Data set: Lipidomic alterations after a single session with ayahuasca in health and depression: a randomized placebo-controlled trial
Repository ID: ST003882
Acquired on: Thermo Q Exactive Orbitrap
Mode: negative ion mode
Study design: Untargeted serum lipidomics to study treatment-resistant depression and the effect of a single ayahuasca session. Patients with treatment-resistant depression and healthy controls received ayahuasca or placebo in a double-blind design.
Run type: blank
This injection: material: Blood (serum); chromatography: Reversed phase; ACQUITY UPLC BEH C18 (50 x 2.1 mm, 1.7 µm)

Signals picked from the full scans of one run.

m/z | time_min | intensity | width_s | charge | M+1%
224.0234 | 9.83 | 1.4e5 | 10 | - | -
336.9640 | 9.83 | 1.4e5 | 7 | - | -
741.3346 | 9.83 | 1.4e5 | 4 | - | -
149.0607 | 9.83 | 1.3e5 | 17 | - | -
490.8729 | 9.83 | 9.2e4 | 6 | - | -
197.9631 | 9.84 | 2.3e5 | 26 | - | -
417.3223 | 9.84 | 1.3e5 | 6 | - | -
327.2540 | 9.84 | 1.1e5 | 4 | - | -
345.2284 | 9.84 | 9.7e4 | 7 | - | -
301.1292 | 9.85 | 1.8e5 | 15 | - | -
249.1497 | 9.85 | 1.1e5 | 13 | - | -
353.3424 | 9.86 | 3.0e5 | 35 | - | -
280.9741 | 9.86 | 1.8e5 | 6 | - | -
127.0400 | 9.86 | 1.8e5 | 33 | - | -
141.0616 | 9.86 | 1.6e5 | 40 | - | -
801.2632 | 9.86 | 1.4e5 | 11 | - | -
269.0131 | 9.86 | 1.2e5 | 14 | - | -
227.0923 | 9.86 | 1.2e5 | 3 | - | -
125.0971 | 9.86 | 1.1e5 | 13 | - | -
475.2545 | 9.87 | 1.6e5 | 20 | - | -
375.2025 | 9.87 | 1.6e5 | 22 | - | -
459.2602 | 9.87 | 1.5e5 | 6 | - | -
327.1449 | 9.87 | 1.1e5 | 6 | - | -
229.1442 | 9.87 | 1.1e5 | 4 | - | -
140.9730 | 9.88 | 1.6e5 | 9 | - | -
346.8786 | 9.88 | 1.6e5 | 19 | - | -
603.3065 | 9.88 | 1.5e5 | 17 | - | -
345.1919 | 9.88 | 1.4e5 | 6 | - | -
141.0921 | 9.88 | 1.3e5 | 7 | - | -
301.0106 | 9.88 | 1.3e5 | 11 | - | -
122.0328 | 9.88 | 1.3e5 | 14 | - | -
173.1183 | 9.90 | 1.5e5 | 9 | - | -
227.1289 | 9.91 | 1.6e5 | 11 | - | -
817.6439 | 9.91 | 1.3e5 | 4 | - | -
345.1554 | 9.92 | 1.6e5 | 24 | - | -
213.1133 | 9.92 | 1.3e5 | 8 | - | -
415.1975 | 9.92 | 1.3e5 | 8 | - | -
431.0297 | 9.92 | 1.2e5 | 4 | - | -
419.2286 | 9.92 | 1.1e5 | 4 | - | -
407.1874 | 9.92 | 1.1e5 | 4 | - | -
243.1601 | 9.93 | 1.9e5 | 30 | - | -
134.8651 | 9.93 | 1.8e5 | 35 | - | -
361.1868 | 9.93 | 1.5e5 | 7 | - | -
429.2126 | 9.93 | 1.3e5 | 4 | - | -
156.0050 | 9.94 | 1.7e5 | 11 | - | -
194.9886 | 9.94 | 1.6e5 | 29 | - | -
162.0195 | 9.94 | 1.4e5 | 6 | - | -
690.3646 | 9.94 | 1.3e5 | 3 | - | -
158.9889 | 9.94 | 1.1e5 | 8 | - | -
698.3291 | 9.96 | 1.7e5 | 21 | - | -
182.9886 | 9.96 | 1.6e5 | 21 | - | -
294.1796 | 9.96 | 1.5e5 | 6 | - | -
234.1579 | 9.97 | 1.8e5 | 53 | - | -
331.1763 | 9.97 | 1.8e5 | 22 | - | -
168.0301 | 9.97 | 1.5e5 | 26 | - | -
354.0136 | 9.97 | 1.4e5 | 8 | - | -
669.2574 | 9.97 | 1.4e5 | 6 | - | -
159.1026 | 9.97 | 1.3e5 | 12 | - | -
285.2708 | 9.97 | 1.3e5 | 21 | - | -
202.0293 | 9.98 | 4.1e5 | 4 | - | -
654.5859 | 9.98 | 1.9e5 | 6 | - | -
301.0776 | 9.98 | 1.9e5 | 4 | - | -
393.1719 | 9.98 | 1.6e5 | 8 | - | -
289.1293 | 9.98 | 1.6e5 | 9 | - | -
341.1959 | 9.98 | 1.5e5 | 5 | - | -
271.1914 | 9.98 | 1.1e5 | 9 | - | -
283.1915 | 9.99 | 1.8e5 | 26 | - | -
199.0526 | 9.99 | 1.6e5 | 27 | - | -
445.2434 | 9.99 | 1.5e5 | 8 | - | -
294.8881 | 9.99 | 1.4e5 | 6 | - | -
173.0041 | 9.99 | 1.3e5 | 9 | - | -
474.8542 | 9.99 | 1.1e5 | 10 | - | -
653.5831 | 10.00 | 2.3e5 | 9 | - | -
562.2889 | 10.00 | 1.9e5 | 16 | - | -
216.9183 | 10.00 | 1.7e5 | 14 | - | -
116.9286 | 10.01 | 1.6e5 | 14 | - | -
314.9153 | 10.01 | 1.5e5 | 7 | - | -
429.2493 | 10.01 | 1.3e5 | 9 | - | -
299.1865 | 10.01 | 1.2e5 | 18 | - | -
125.0971 | 10.01 | 1.2e5 | 6 | - | -
403.1970 | 10.03 | 1.5e5 | 31 | - | -
356.9647 | 10.03 | 1.4e5 | 27 | - | -
317.1967 | 10.03 | 1.4e5 | 6 | - | -
686.5685 | 10.04 | 2.8e5 | 17 | - | -
248.0801 | 10.04 | 1.8e5 | 14 | - | -
287.9117 | 10.04 | 1.6e5 | 8 | - | -
113.0608 | 10.04 | 1.4e5 | 43 | - | -
391.3156 | 10.04 | 1.4e5 | 7 | - | -
408.8696 | 10.04 | 1.3e5 | 6 | - | -
345.2282 | 10.04 | 1.2e5 | 7 | - | -
669.6062 | 10.05 | 3.8e5 | 14 | - | -
922.5794 | 10.05 | 3.7e5 | 31 | - | -
375.1662 | 10.05 | 2.6e5 | 24 | - | -
637.3059 | 10.05 | 2.0e5 | 22 | - | -
315.1812 | 10.05 | 1.4e5 | 14 | - | -
341.2699 | 10.05 | 1.1e5 | 7 | - | -
459.3272 | 10.06 | 2.1e5 | 6 | - | -
619.5669 | 10.06 | 2.0e5 | 15 | - | -
285.2073 | 10.06 | 2.0e5 | 14 | - | -
361.1869 | 10.06 | 1.5e5 | 6 | - | -
178.0955 | 10.06 | 1.2e5 | 4 | - | -
467.2861 | 10.07 | 3.4e5 | 14 | - | -
659.5496 | 10.07 | 1.6e5 | 9 | - | -
217.0890 | 10.07 | 1.6e5 | 11 | - | -
828.2830 | 10.07 | 1.5e5 | 7 | - | -
301.1656 | 10.09 | 2.1e5 | 11 | - | -
173.1182 | 10.09 | 2.0e5 | 9 | - | -
270.2522 | 10.09 | 1.4e5 | 17 | - | -
469.3118 | 10.09 | 1.1e5 | 4 | - | -
364.8890 | 10.10 | 2.3e5 | 26 | - | -
547.2612 | 10.10 | 2.1e5 | 14 | - | -
512.3287 | 10.10 | 1.8e5 | 7 | - | -
280.9740 | 10.10 | 1.5e5 | 9 | - | -
621.5822 | 10.11 | 3.4e5 | 23 | - | -
215.1290 | 10.11 | 2.0e5 | 4 | - | -
239.0958 | 10.11 | 1.8e5 | 10 | - | -
267.2331 | 10.11 | 1.8e5 | 5 | - | -
223.0283 | 10.11 | 1.3e5 | 5 | - | -
429.2128 | 10.11 | 1.2e5 | 5 | - | -
866.5915 | 10.12 | 3.9e5 | 14 | 1 | 51
923.5830 | 10.12 | 3.1e5 | 8 | - | -
826.5605 | 10.12 | 3.0e5 | 18 | - | -
319.0338 | 10.12 | 2.9e5 | 9 | - | -
843.5861 | 10.12 | 2.4e5 | 20 | - | -
568.3532 | 10.12 | 2.3e5 | 23 | - | -
825.3071 | 10.12 | 1.8e5 | 3 | - | -
330.9472 | 10.12 | 1.3e5 | 6 | - | -
331.1763 | 10.13 | 1.9e5 | 9 | - | -
301.1293 | 10.13 | 1.8e5 | 9 | - | -
245.1031 | 10.13 | 1.6e5 | 6 | - | -
173.0818 | 10.15 | 2.0e5 | 11 | - | -
305.1606 | 10.15 | 1.6e5 | 14 | - | -
415.1975 | 10.15 | 1.5e5 | 4 | - | -
285.2075 | 10.16 | 1.7e5 | 5 | - | -
283.1915 | 10.16 | 1.6e5 | 9 | - | -
171.0663 | 10.16 | 1.6e5 | 9 | - | -
100.9336 | 10.16 | 1.5e5 | 6 | - | -
371.1707 | 10.17 | 1.9e5 | 34 | - | -
562.2890 | 10.17 | 1.9e5 | 6 | - | -
375.2027 | 10.17 | 1.8e5 | 7 | - | -
229.1080 | 10.17 | 1.7e5 | 34 | - | -
401.2182 | 10.18 | 2.6e5 | 19 | - | -
561.3263 | 10.19 | 3.5e5 | 19 | - | -
264.1606 | 10.19 | 3.0e5 | 22 | - | -
369.3011 | 10.19 | 2.4e5 | 17 | - | -
767.2864 | 10.19 | 2.3e5 | 19 | - | -
665.5824 | 10.19 | 2.1e5 | 7 | - | -
711.3427 | 10.19 | 1.8e5 | 4 | - | -
698.3291 | 10.19 | 1.8e5 | 4 | - | -
343.1760 | 10.19 | 1.6e5 | 4 | - | -
241.1807 | 10.19 | 1.5e5 | 8 | - | -
217.0140 | 10.20 | 4.1e5 | 9 | - | -
380.0327 | 10.20 | 3.9e5 | 81 | - | -
469.3114 | 10.20 | 1.5e5 | 7 | - | -
437.2763 | 10.22 | 2.9e5 | 31 | - | -
641.2617 | 10.22 | 2.3e5 | 6 | - | -
377.0035 | 10.22 | 2.2e5 | 11 | - | -
744.2958 | 10.22 | 2.2e5 | 9 | - | -
644.3574 | 10.22 | 2.0e5 | 8 | - | -
766.3423 | 10.22 | 2.0e5 | 7 | - | -
200.9451 | 10.22 | 2.0e5 | 15 | - | -
241.1447 | 10.22 | 1.9e5 | 13 | - | -
665.6091 | 10.23 | 2.6e5 | 9 | - | -
146.9628 | 10.23 | 1.5e5 | 8 | - | -
409.4049 | 10.24 | 3.8e5 | 22 | - | -
353.3424 | 10.24 | 2.4e5 | 11 | - | -
127.9966 | 10.24 | 2.1e5 | 9 | - | -
173.0454 | 10.25 | 2.7e5 | 19 | - | -
211.1340 | 10.25 | 2.1e5 | 38 | - | -
468.8367 | 10.25 | 1.6e5 | 5 | - | -
447.2969 | 10.27 | 1.5e5 | 5 | - | -
804.2625 | 10.28 | 2.3e5 | 7 | - | -
333.1555 | 10.28 | 2.2e5 | 11 | - | -
306.0266 | 10.28 | 1.7e5 | 5 | - | -
112.9823 | 10.28 | 1.6e5 | 32 | - | -
287.0446 | 10.29 | 2.7e5 | 25 | - | -
331.1763 | 10.29 | 2.7e5 | 11 | - | -
431.0300 | 10.29 | 2.0e5 | 12 | - | -
389.0766 | 10.30 | 4.0e5 | 55 | - | -
357.1919 | 10.30 | 2.7e5 | 26 | - | -
229.1081 | 10.30 | 2.6e5 | 6 | - | -
572.8767 | 10.30 | 2.4e5 | 3 | - | -
303.1450 | 10.30 | 2.0e5 | 21 | - | -
200.1738 | 10.30 | 2.0e5 | 9 | - | -
711.3430 | 10.31 | 3.0e5 | 3 | - | -
592.9217 | 10.31 | 2.3e5 | 10 | - | -
363.0426 | 10.31 | 2.1e5 | 11 | - | -
301.0776 | 10.32 | 2.1e5 | 21 | - | -
828.2817 | 10.32 | 1.9e5 | 6 | - | -
465.4309 | 10.33 | 2.6e5 | 18 | - | -
245.1031 | 10.33 | 2.4e5 | 18 | - | -
285.1347 | 10.33 | 1.7e5 | 5 | - | -
684.5974 | 10.35 | 3.4e5 | 16 | - | -
327.1805 | 10.35 | 3.1e5 | 21 | - | -
464.0158 | 10.35 | 2.1e5 | 3 | - | -
194.9887 | 10.36 | 2.8e5 | 35 | - | -
271.2282 | 10.36 | 2.2e5 | 14 | - | -
301.0106 | 10.36 | 2.1e5 | 7 | - | -
616.2712 | 10.37 | 3.6e5 | 30 | - | -
127.9966 | 10.37 | 3.2e5 | 18 | - | -
